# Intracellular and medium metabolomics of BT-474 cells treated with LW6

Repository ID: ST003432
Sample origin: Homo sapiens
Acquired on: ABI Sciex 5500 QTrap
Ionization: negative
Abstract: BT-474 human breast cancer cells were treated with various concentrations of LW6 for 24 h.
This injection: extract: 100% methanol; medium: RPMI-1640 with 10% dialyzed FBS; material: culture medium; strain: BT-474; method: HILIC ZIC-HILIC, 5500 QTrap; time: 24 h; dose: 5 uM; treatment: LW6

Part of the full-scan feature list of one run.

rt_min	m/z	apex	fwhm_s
0.75	227.202	1.8e3	7
0.92	253.217	2.3e3	7
1.01	78.960	1.6e2	9
1.26	78.960	3.2e2	8
1.26	78.960	3.2e2	9
1.31	78.960	3.2e2	8
1.36	255.230	9.8e4	20
1.38	269.249	8.7e3	15
1.39	253.217	1.2e4	15
1.41	227.202	7.0e5	11
1.50	143.108	2.7e5	10
1.52	78.960	5.6e2	4
1.76	93.035	9.8e5	7
1.76	195.045	6.0e5	6
1.80	78.960	1.6e2	12
2.40	87.009	8.2e2	6
2.68	88.052	2.1e5	9
3.15	78.960	2.4e2	9
3.26	87.009	5.8e5	12
3.29	71.014	8.6e5	12
3.29	147.045	3.3e3	10
3.31	73.030	1.4e5	17
3.82	147.045	3.6e5	12
3.84	44.998	1.3e6	120
4.00	78.960	3.1e2	5
4.00	78.960	1.6e2	17
4.16	78.960	3.1e2	9
4.38	78.960	4.3e2	3
4.46	147.045	3.6e3	5
4.46	78.960	2.4e2	5
4.51	78.960	4.3e2	5
4.74	120.012	6.3e4	4
4.74	408.011	3.9e2	4
4.87	78.960	7.3e2	5
5.01	120.012	2.0e4	22
5.21	78.960	2.6e2	7
5.30	78.960	5.3e2	4
5.41	78.960	3.5e2	7
5.74	120.012	8.8e4	4
5.79	79.957	8.0e2	12
5.92	78.960	5.3e2	9
6.20	88.040	2.4e4	93
6.26	87.009	4.9e3	36
6.30	88.040	2.1e5	6
6.36	88.040	3.5e5	3
6.40	128.035	1.3e6	9
6.40	88.040	3.9e5	5
6.40	120.012	4.8e4	8
6.42	102.056	5.2e6	9
6.48	79.957	1.4e5	8
6.61	115.004	4.4e5	12
6.63	88.040	2.0e6	11
6.65	88.040	1.9e6	13
6.76	78.960	3.5e2	29
6.88	73.033	5.7e4	11
6.91	99.009	9.1e3	10
6.93	120.012	6.4e4	5
6.93	79.957	2.0e3	5
6.99	71.014	7.8e3	5
7.25	120.012	1.8e6	10
7.25	74.007	5.5e5	10
7.39	78.960	7.9e2	11
7.46	115.004	2.1e5	11
7.46	71.014	7.7e4	11
7.46	71.014	2.5e4	12
8.30	71.014	8.2e3	25
8.61	111.009	2.3e4	45
11.25	173.009	6.2e3	144
12.90	156.078	1.4e5	18
12.92	131.083	2.4e6	18
